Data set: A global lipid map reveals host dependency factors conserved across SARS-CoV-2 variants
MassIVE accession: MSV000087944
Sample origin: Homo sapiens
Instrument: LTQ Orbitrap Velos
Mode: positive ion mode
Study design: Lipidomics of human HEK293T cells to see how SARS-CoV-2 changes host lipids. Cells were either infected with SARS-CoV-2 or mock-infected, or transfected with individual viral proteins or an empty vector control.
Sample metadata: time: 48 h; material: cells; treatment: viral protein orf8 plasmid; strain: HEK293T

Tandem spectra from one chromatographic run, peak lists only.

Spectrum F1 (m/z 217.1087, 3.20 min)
mz,intensity
83.0013,2
133.0481,1
135.0235,4
145.1110,3
155.0733,70
173.1353,100
176.0286,9
199.1912,47

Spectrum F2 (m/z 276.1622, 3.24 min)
mz,intensity
164.1828,3
171.2046,23
173.0507,8
217.2621,6
218.1580,100
230.2878,6
231.1483,7
234.2254,21
258.2663,10
259.1649,16

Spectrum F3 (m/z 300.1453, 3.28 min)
mz,intensity
170.0662,13
198.1197,14
231.2848,17
254.2684,53
255.2560,29
265.2831,36
268.2878,13
272.3151,27
282.3230,100
283.2617,94

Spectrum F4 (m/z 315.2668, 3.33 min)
mz,intensity
109.1486,3
240.9297,2
254.2122,100
284.2594,8
297.1304,3
308.7638,3
315.2664,16

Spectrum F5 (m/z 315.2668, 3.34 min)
mz,intensity
187.1977,4
219.2119,2
241.2653,3
243.1741,2
254.2286,100
269.2243,2
283.1766,3
287.2539,3
297.3579,23
298.2326,1

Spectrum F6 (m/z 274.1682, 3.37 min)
mz,intensity
129.0107,3
160.1802,5
172.1891,36
188.9175,3
217.2061,12
239.1110,6
255.3177,16
256.2658,25
257.2278,100

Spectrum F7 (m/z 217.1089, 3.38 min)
mz,intensity
111.1164,22
129.1180,3
155.1009,100
158.0674,5
161.1343,9
173.1570,58
175.8733,17
199.1441,49

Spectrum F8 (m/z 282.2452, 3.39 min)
mz,intensity
100.0617,2
158.8689,2
189.9850,2
208.2196,2
215.1693,2
221.2229,2
282.2437,100

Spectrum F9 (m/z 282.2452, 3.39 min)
mz,intensity
128.1555,17
182.1662,29
212.0319,100
222.0754,23
224.1624,40
225.1997,15
247.2907,36
250.1974,28
264.2221,32
265.2993,84

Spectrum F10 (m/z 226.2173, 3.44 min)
mz,intensity
72.0978,72
86.1129,100
95.9946,7
140.1212,13
141.0526,37
150.1438,13
162.1583,10
192.1557,26
207.9274,75
209.1589,43

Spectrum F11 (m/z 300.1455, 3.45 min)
mz,intensity
137.1403,9
185.0957,12
198.2159,10
199.1424,10
208.1483,15
224.2640,7
240.2792,17
258.2584,8
268.0683,26
282.2798,100

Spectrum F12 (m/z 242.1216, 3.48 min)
mz,intensity
80.9732,3
123.1179,4
142.1382,12
168.0820,4
181.0849,5
182.1856,24
197.1283,9
200.1256,18
212.1757,3
225.2290,100

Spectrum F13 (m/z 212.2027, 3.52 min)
mz,intensity
58.9704,15
72.1030,77
110.0279,17
112.1172,14
136.0901,100
142.1714,34
153.0817,34
170.2110,38
180.1843,25
184.2322,41

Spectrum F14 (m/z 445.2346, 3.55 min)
mz,intensity
267.8293,7
273.8001,6
283.3539,5
363.0616,15
384.6671,5
385.3858,9
408.0608,5
426.8252,5
429.0742,100
436.7498,20

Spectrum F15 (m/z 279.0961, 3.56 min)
mz,intensity
89.1108,16
125.0419,8
149.0732,39
167.0827,9
177.1254,36
195.1292,81
205.1096,100
217.0403,12
221.2794,10
261.2088,25

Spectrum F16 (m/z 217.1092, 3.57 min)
mz,intensity
125.1467,9
133.1595,8
155.1330,93
157.1720,10
157.9772,20
173.0852,100
199.0547,87

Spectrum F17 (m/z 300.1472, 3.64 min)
mz,intensity
149.0935,22
209.1594,23
212.2492,35
225.2477,26
226.2834,26
238.2968,26
240.2492,29
254.2727,19
281.2982,42
282.2991,100

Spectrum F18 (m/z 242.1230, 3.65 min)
mz,intensity
88.0919,24
101.0944,7
108.0224,6
137.1698,11
170.1299,17
199.8808,8
205.0304,17
207.1730,18
224.2005,42
225.1950,100

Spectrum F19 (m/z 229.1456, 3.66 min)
mz,intensity
71.0657,22
129.0907,49
137.0761,16
147.0903,27
155.1740,21
169.1662,13
183.1846,10
184.1574,9
197.0416,9
211.1198,100

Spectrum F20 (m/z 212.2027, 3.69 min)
mz,intensity
58.0802,11
72.0634,100
86.0968,46
127.1327,12
136.0719,28
148.0246,2
152.0887,38
153.1127,30
178.2314,22

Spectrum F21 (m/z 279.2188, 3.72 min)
mz,intensity
89.0503,45
129.1457,6
133.1195,29
173.1579,37
177.1238,34
195.1198,100
205.0880,9
217.2320,12
235.2617,7
261.3158,4

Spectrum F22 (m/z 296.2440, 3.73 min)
mz,intensity
129.0250,4
151.0367,4
193.2424,7
206.1000,6
225.7919,9
235.2161,12
238.1413,8
254.2588,10
278.2657,21
279.1956,100

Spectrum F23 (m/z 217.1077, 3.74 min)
mz,intensity
129.0900,13
130.0018,2
155.1523,100
158.1915,9
173.1522,50
175.1900,6
199.1693,98
200.0872,12

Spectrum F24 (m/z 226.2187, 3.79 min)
mz,intensity
86.0892,23
121.9330,40
136.1057,43
140.1797,77
152.1885,14
167.1692,100
170.1917,9
190.1884,52
191.1977,31
193.8418,20

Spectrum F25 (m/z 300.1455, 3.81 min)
mz,intensity
204.0624,18
225.1333,15
240.2892,16
255.2863,31
264.1323,35
272.2772,19
273.2324,28
281.2459,30
282.2379,26
283.2420,100

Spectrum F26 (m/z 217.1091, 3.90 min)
mz,intensity
111.0779,2
125.0680,5
129.0977,7
155.0383,57
158.1970,6
159.1822,9
161.1634,2
173.0791,33
176.1231,2
199.1179,100

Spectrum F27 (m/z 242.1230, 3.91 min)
mz,intensity
100.1168,5
123.0524,2
129.1418,10
170.9500,6
183.1459,4
198.0759,12
200.9807,10
206.9354,14
224.1979,78
225.2197,100

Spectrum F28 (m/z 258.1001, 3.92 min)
mz,intensity
98.0017,1
177.0462,1
213.0415,1
258.0972,100

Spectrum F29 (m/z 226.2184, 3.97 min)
mz,intensity
112.8888,15
136.0992,4
155.0639,22
164.1924,12
166.1188,14
167.2112,23
170.1134,11
180.2086,30
184.1307,8
208.2090,100

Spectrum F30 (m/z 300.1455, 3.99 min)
mz,intensity
95.1103,16
188.0873,13
210.2190,17
266.2130,5
267.1776,7
268.2905,9
271.3301,23
272.2562,14
281.3131,41
283.3389,100

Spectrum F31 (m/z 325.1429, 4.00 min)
mz,intensity
99.9317,4
129.9819,4
142.9391,97
144.8357,4
152.0562,4
158.8068,4
163.9099,4
299.1483,4
325.1432,100

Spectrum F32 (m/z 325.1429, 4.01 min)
mz,intensity
117.0316,11
135.1175,9
142.8885,56
211.1077,8
265.1782,30
278.3228,28
279.2606,17
297.2760,11
307.3194,100
308.1392,17

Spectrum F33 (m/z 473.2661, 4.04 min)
mz,intensity
331.0404,48
343.2355,52
355.2198,100
388.2513,72
391.3247,54
405.2259,60
411.7208,75
415.2191,60
455.4044,70
463.8096,52

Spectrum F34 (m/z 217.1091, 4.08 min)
mz,intensity
111.0438,7
119.9846,2
145.9114,3
155.0706,36
173.0812,25
191.9312,2
197.1527,2
199.0961,5
217.1075,100

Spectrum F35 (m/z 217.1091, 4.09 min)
mz,intensity
85.0899,4
129.0788,19
140.1241,3
155.1378,76
157.1336,5
161.1638,6
173.1876,100
175.0941,3
199.1756,79

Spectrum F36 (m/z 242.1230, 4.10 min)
mz,intensity
72.0977,15
87.0932,34
142.1496,69
168.0095,18
196.1553,22
205.1081,7
206.1950,20
207.1854,25
224.2137,69
225.2513,100

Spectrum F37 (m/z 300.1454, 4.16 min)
mz,intensity
103.0943,1
103.1030,1
121.1410,1
125.8628,1
166.9293,1
239.2209,1
267.7631,1
269.1451,1
281.9054,1
300.1452,100

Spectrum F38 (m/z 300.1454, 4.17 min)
mz,intensity
123.1471,6
194.1878,10
237.2536,5
238.2861,100
239.1242,11
269.3314,7
273.2380,5
281.3173,19
282.3123,46
283.2433,29

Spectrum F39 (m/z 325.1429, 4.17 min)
mz,intensity
125.0337,2
142.9388,93
169.9442,3
186.0746,3
325.1425,100

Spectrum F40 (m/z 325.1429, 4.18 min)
mz,intensity
141.1408,28
142.9756,80
191.0172,11
205.2494,11
208.8595,17
267.1015,22
289.2786,22
293.3168,37
307.2674,100
308.1819,37

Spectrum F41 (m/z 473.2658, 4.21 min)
mz,intensity
185.1225,37
284.0911,24
325.3154,46
329.1827,29
357.3083,100
405.0393,66
413.1321,29
415.2312,86
455.7471,62
464.3390,38

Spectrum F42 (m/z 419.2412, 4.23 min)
mz,intensity
127.1156,100
135.1294,30
149.1112,18
235.8484,19
265.3086,45
275.0353,40
293.1728,40
345.1043,21
359.1284,16
363.4124,19

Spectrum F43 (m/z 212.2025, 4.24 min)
mz,intensity
86.0080,71
116.1577,14
138.1124,12
148.1944,18
149.1563,5
166.1032,18
194.1798,100
195.2282,41

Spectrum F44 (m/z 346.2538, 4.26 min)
mz,intensity
105.0932,4
120.0746,7
227.2458,4
267.2294,4
285.3451,100
286.2180,7
287.1306,5
302.1505,3
327.3827,12
329.2672,5

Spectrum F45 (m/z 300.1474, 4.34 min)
mz,intensity
95.9072,1
140.1186,1
177.0752,1
190.2270,1
208.9324,1
238.2178,2
239.2210,2
271.2442,1
295.2525,1
300.1453,100

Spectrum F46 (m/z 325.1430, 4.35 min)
mz,intensity
135.0905,47
142.9285,100
192.9291,26
211.0846,25
251.2545,60
265.2870,53
267.2500,55
279.2276,49
290.2502,31
295.2156,19

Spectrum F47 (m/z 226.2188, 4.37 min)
mz,intensity
69.0931,29
83.1095,25
138.1712,21
166.0868,73
167.1386,90
180.1422,31
184.2394,24
193.0005,48
208.1526,100
209.2422,21

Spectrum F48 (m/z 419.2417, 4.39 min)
mz,intensity
85.1079,23
135.1153,65
149.0988,46
275.2351,25
293.3197,30
301.3027,24
303.0022,31
377.8764,24
401.2703,100
402.3238,25

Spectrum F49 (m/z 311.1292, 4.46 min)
mz,intensity
109.0900,20
142.9842,83
149.1556,29
183.2042,18
226.9071,16
265.2231,18
267.1992,25
275.2930,39
292.2913,21
293.2012,100

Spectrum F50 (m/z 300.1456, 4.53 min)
mz,intensity
102.0887,4
129.1459,3
198.1717,3
238.2386,65
239.2100,100
241.2300,3
241.9584,3
258.8476,4
282.2615,26
283.3091,13

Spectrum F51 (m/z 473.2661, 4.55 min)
mz,intensity
317.3346,30
321.1783,40
325.3034,43
357.1364,54
383.2974,34
385.2673,35
415.2496,38
454.5173,30
455.7462,35
456.3996,100

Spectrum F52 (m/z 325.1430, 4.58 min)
mz,intensity
93.1269,4
102.0552,4
142.9390,90
198.7981,5
201.8866,4
257.9742,4
264.2347,19
276.0182,4
325.1425,100

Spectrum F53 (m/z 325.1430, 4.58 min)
mz,intensity
133.1465,26
142.9269,100
195.2299,26
251.0949,26
269.2434,29
279.1604,87
280.2596,42
297.3596,42
308.2391,44
311.1909,32

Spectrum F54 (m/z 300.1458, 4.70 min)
mz,intensity
230.0076,1
300.1454,100

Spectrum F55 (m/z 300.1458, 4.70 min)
mz,intensity
90.0960,9
111.0105,7
116.0989,8
183.2239,11
241.2239,11
243.2556,20
254.2605,17
258.1040,10
282.2692,100
283.2963,35

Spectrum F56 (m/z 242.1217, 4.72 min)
mz,intensity
119.0060,1
142.8430,1
144.0558,1
147.9384,1
207.1376,2
224.1652,2
242.1214,100

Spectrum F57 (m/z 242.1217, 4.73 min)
mz,intensity
142.2585,27
144.1595,4
147.2394,19
161.3267,8
196.6012,10
197.7957,3
201.0737,24
224.2882,100
225.2987,39

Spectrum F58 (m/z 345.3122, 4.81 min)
mz,intensity
102.1261,11
119.0834,48
262.9789,2
284.2985,39
313.2764,1
317.1724,1
327.3201,100
328.3317,2

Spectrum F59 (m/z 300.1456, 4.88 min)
mz,intensity
90.0552,1
112.0109,1
147.8301,1
238.2176,1
239.2210,2
282.2455,1
295.7418,1
300.1454,100

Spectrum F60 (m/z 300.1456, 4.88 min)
mz,intensity
111.0844,2
126.1132,2
158.1794,4
219.1914,2
236.2783,4
242.2785,3
242.9251,6
268.2823,5
282.2991,100
283.2991,7

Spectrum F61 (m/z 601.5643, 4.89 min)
mz,intensity
313.8568,37
364.0265,36
514.5585,36
517.5786,44
541.9973,41
543.2066,100
565.1576,40
584.5060,73
585.2866,37
589.4223,58

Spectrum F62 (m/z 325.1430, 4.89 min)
mz,intensity
102.0915,2
127.0465,1
142.9389,54
223.0747,2
228.0488,1
233.0592,2
264.2331,100
293.0733,2
297.8391,1
325.1424,43

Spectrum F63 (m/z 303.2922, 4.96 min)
mz,intensity
162.8746,2
163.9972,2
183.1169,2
220.9716,6
226.9845,2
240.2322,18
241.2365,28
242.2392,100
280.8024,2
303.2884,18

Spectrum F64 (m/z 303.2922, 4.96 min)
mz,intensity
240.2588,24
241.2517,100
242.2523,78

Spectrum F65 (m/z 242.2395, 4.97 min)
mz,intensity
113.0620,10
163.1854,3
184.2091,39
185.1807,12
196.1454,14
224.2073,100
225.1794,24

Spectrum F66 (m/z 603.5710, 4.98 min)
mz,intensity
302.3176,90
303.2768,85
503.1516,38
521.0833,74
522.0436,45
525.3951,67
542.3526,28
543.3232,62
578.7823,38
585.3526,100

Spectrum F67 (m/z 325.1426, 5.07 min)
mz,intensity
142.9508,51
197.2463,6
205.0357,5
233.0785,3
251.2470,11
262.3123,30
263.3261,100
277.8132,6
279.2819,4
307.3572,18

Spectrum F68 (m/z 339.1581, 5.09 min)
mz,intensity
95.0713,2
119.9904,2
142.9388,55
212.9881,2
213.9261,1
270.0708,2
274.9771,3
306.2132,2
323.9947,3
339.1583,100

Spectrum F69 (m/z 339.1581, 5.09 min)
mz,intensity
143.0075,69
277.3120,18
278.2101,47
280.2559,15
283.3415,35
297.0345,15
302.1058,16
303.3443,22
321.3101,100
322.3369,21

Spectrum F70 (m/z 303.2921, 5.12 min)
mz,intensity
156.9657,2
220.9711,2
224.9766,1
225.2373,1
234.9337,1
240.2328,14
241.2363,27
242.2394,100
252.9710,1
303.2896,18

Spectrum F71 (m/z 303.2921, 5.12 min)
mz,intensity
240.2113,24
241.2109,97
242.2293,100

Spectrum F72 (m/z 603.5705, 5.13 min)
mz,intensity
340.0711,33
359.3430,26
360.9197,30
465.5536,40
521.1902,25
523.2766,27
557.7486,37
572.5491,39
585.1921,38
586.3301,100

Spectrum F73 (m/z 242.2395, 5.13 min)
mz,intensity
241.2120,1
241.2363,100
241.2832,1
242.0872,3
242.1213,19
242.1757,1
242.2390,40
242.2857,1

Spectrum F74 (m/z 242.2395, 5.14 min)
mz,intensity
98.0086,9
114.1393,6
142.1722,44
151.1881,15
181.2119,13
183.8981,45
189.1420,42
207.1641,65
223.8922,100
225.2117,52

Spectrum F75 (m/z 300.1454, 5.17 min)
mz,intensity
90.0551,15
100.0011,1
109.1235,1
127.8552,1
163.8203,1
211.2061,2
282.2434,7
291.8847,1
300.1452,100

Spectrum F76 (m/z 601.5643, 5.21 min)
mz,intensity
301.2995,72
482.2699,19
514.4640,30
541.0087,39
543.2697,46
557.1231,26
558.1287,25
570.3052,26
583.1584,33
584.5488,100

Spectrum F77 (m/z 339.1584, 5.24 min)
mz,intensity
95.0167,21
142.9985,100
149.1763,11
198.2057,12
265.3032,30
281.0678,10
293.3366,12
298.1198,14
304.6709,9
321.3298,78

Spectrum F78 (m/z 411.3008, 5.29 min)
mz,intensity
117.1090,100
193.2194,6
308.2960,9
329.3736,13
343.3087,5
351.2756,15
353.2788,16
369.2990,10
393.1200,20
394.3211,11

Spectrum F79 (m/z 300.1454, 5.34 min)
mz,intensity
110.8788,1
159.1618,1
270.8515,1
300.1454,100

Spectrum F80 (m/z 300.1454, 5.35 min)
mz,intensity
68.0348,5
72.0841,8
155.0934,4
186.8901,4
241.2783,20
256.1973,7
263.2284,4
281.1729,9
282.2535,100
283.2956,70

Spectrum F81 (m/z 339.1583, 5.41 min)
mz,intensity
91.9886,1
116.9530,1
142.9388,100
189.9898,2
229.9025,1
256.9638,2
320.9342,1
322.9689,1
339.1581,85

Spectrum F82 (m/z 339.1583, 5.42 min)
mz,intensity
95.0271,9
142.9365,100
181.2129,11
265.2540,28
277.2133,22
279.0547,17
304.3256,16
311.3351,9
321.2365,76
322.2528,24

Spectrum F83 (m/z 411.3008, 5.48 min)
mz,intensity
117.0498,100
279.1460,5
314.3363,10
329.1777,11
337.1048,4
351.2560,12
353.2382,16
369.1937,8
379.3339,6
393.3461,22

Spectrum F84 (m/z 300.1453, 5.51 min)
mz,intensity
102.1266,1
187.1895,1
213.1298,1
240.2331,1
286.1875,1
300.1451,100

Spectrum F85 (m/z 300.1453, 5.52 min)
mz,intensity
69.0086,5
99.0976,3
174.1194,7
211.1844,7
238.1147,100
240.2513,19
240.9621,6
244.2556,5
268.2664,14
282.1897,82

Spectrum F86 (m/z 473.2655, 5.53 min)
mz,intensity
241.0748,65
258.2138,19
357.3171,22
408.9445,23
415.3743,46
417.2851,20
428.4105,22
437.2899,25
455.3887,60
456.4006,100

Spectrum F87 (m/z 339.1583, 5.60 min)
mz,intensity
123.1342,5
142.9132,100
156.1523,6
167.0825,5
238.2340,6
265.3156,8
279.2459,11
280.7592,8
303.3797,23
322.3004,13

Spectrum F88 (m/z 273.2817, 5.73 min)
mz,intensity
241.2363,15
242.2392,100
255.2520,1
256.2550,16
273.2815,80

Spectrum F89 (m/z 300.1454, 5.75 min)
mz,intensity
99.0943,100
156.1600,2
163.1702,1
190.1707,2
241.2743,2
271.2563,85
272.3390,38
281.3487,30
283.3236,6

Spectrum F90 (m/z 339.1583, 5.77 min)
mz,intensity
95.1035,15
142.8814,100
195.1779,8
265.2949,8
277.2403,8
279.2263,16
303.2855,9
320.0968,21
321.3671,41
322.3167,27

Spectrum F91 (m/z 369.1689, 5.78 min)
mz,intensity
143.0280,19
193.0728,19
223.1241,25
229.2133,17
281.2314,64
308.3014,60
309.3644,73
311.2430,19
327.2437,100
350.6541,26

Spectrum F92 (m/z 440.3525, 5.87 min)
mz,intensity
146.0891,31
227.0637,6
353.3209,7
355.2812,6
380.2040,16
399.2891,19
407.7250,8
421.4902,10
422.5182,24
423.3290,100

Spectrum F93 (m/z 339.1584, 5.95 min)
mz,intensity
109.9334,1
142.9389,86
184.0804,1
186.9889,1
223.7585,1
224.2690,1
236.1465,1
256.9624,2
323.9957,1
339.1584,100

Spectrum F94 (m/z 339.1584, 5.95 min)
mz,intensity
88.0671,7
137.1486,8
143.0235,65
177.1706,13
181.1998,10
240.2108,12
265.3113,27
267.3055,10
279.2326,14
321.3276,100

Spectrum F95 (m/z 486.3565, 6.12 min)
mz,intensity
132.9938,1
348.3321,2
359.3180,2
360.2085,3
399.3339,15
427.9537,3
467.4212,1
468.4894,15
469.3470,100
469.9834,2

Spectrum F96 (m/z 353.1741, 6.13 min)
mz,intensity
123.0001,3
142.9350,100
165.1183,2
170.0639,2
279.3303,12
294.3073,2
305.1341,3
312.1791,2
317.3645,7
335.3602,18

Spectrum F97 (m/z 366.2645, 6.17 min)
mz,intensity
279.1455,9
281.1741,8
304.1948,14
305.1727,100
306.2233,14
328.3513,21
331.3778,6
347.2762,9
348.4033,47
349.3705,16

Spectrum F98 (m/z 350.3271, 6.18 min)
mz,intensity
143.1140,4
171.1138,41
218.1499,44
238.2014,2
271.3021,3
291.3486,1
308.2229,1
320.3713,1
332.3347,11
333.3860,100

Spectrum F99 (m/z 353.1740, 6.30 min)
mz,intensity
142.8974,100
255.1529,2
261.2791,2
279.2814,11
281.3535,8
295.1584,3
318.3748,2
321.3183,2
335.3326,23
336.3923,7

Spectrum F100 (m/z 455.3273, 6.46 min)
mz,intensity
117.1020,39
315.2941,6
317.3612,7
348.8240,5
395.0212,9
396.4005,36
397.2537,100
437.4993,7
438.4359,4
446.9652,5
